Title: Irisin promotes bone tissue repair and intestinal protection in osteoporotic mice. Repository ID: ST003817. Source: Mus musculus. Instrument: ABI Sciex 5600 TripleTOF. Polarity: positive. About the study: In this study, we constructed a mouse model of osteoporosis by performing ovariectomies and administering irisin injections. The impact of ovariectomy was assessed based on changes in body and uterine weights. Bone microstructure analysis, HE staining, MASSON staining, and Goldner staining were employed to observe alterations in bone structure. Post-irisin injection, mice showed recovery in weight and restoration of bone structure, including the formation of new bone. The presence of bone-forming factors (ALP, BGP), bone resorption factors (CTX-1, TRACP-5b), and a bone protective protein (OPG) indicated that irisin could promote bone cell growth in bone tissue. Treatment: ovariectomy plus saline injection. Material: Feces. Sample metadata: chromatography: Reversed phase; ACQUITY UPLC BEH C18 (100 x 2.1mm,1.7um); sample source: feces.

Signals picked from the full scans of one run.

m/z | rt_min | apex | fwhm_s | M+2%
251.1642 | 4.93 | 7.2e5 | 14 | -
344.2796 | 4.94 | 2.3e6 | 4 | -
500.3042 | 4.96 | 3.6e6 | 6 | -
288.2533 | 4.96 | 2.4e6 | 5 | -
583.2549 | 4.96 | 2.3e6 | 4 | -
284.6566 | 4.96 | 1.6e6 | 7 | -
482.2944 | 4.96 | 1.5e6 | 6 | -
272.1293 | 4.96 | 1.2e6 | 6 | -
440.2471 | 4.96 | 1.0e6 | 5 | -
321.1697 | 4.97 | 1.6e6 | 10 | -
517.3154 | 4.97 | 1.3e6 | 5 | -
544.3125 | 4.97 | 1.1e6 | 3 | -
99.0140 | 4.97 | 8.0e5 | 10 | -
224.1281 | 4.98 | 1.7e6 | 64 | -
321.1123 | 4.98 | 1.6e6 | 5 | -
815.5668 | 4.98 | 1.5e6 | 8 | -
304.2306 | 4.98 | 9.1e5 | 3 | -
277.6669 | 4.98 | 8.1e5 | 3 | -
295.2269 | 4.99 | 3.2e6 | 12 | -
277.2163 | 4.99 | 2.8e6 | 7 | -
378.3113 | 4.99 | 1.9e6 | 4 | -
464.3201 | 4.99 | 9.7e5 | 5 | -
570.3209 | 4.99 | 9.7e5 | 4 | -
239.1641 | 4.99 | 7.4e5 | 66 | -
353.2317 | 4.99 | 6.9e5 | 19 | -
504.3123 | 5.00 | 3.0e6 | 4 | -
295.1903 | 5.00 | 2.1e6 | 5 | -
480.3534 | 5.00 | 1.5e6 | 8 | -
337.2526 | 5.02 | 4.5e6 | 7 | -
265.1510 | 5.02 | 3.8e6 | 8 | -
158.1539 | 5.02 | 2.8e6 | 11 | -
883.6288 | 5.02 | 1.8e6 | 5 | -
90.8419 | 5.02 | 1.7e6 | 3 | -
291.1954 | 5.02 | 1.2e6 | 8 | -
816.5699 | 5.02 | 8.8e5 | 7 | -
799.5718 | 5.04 | 3.7e6 | 3 | -
454.3524 | 5.04 | 2.7e6 | 5 | -
431.2770 | 5.04 | 2.1e6 | 8 | -
839.5637 | 5.04 | 2.0e6 | 4 | -
277.1798 | 5.04 | 1.2e6 | 8 | -
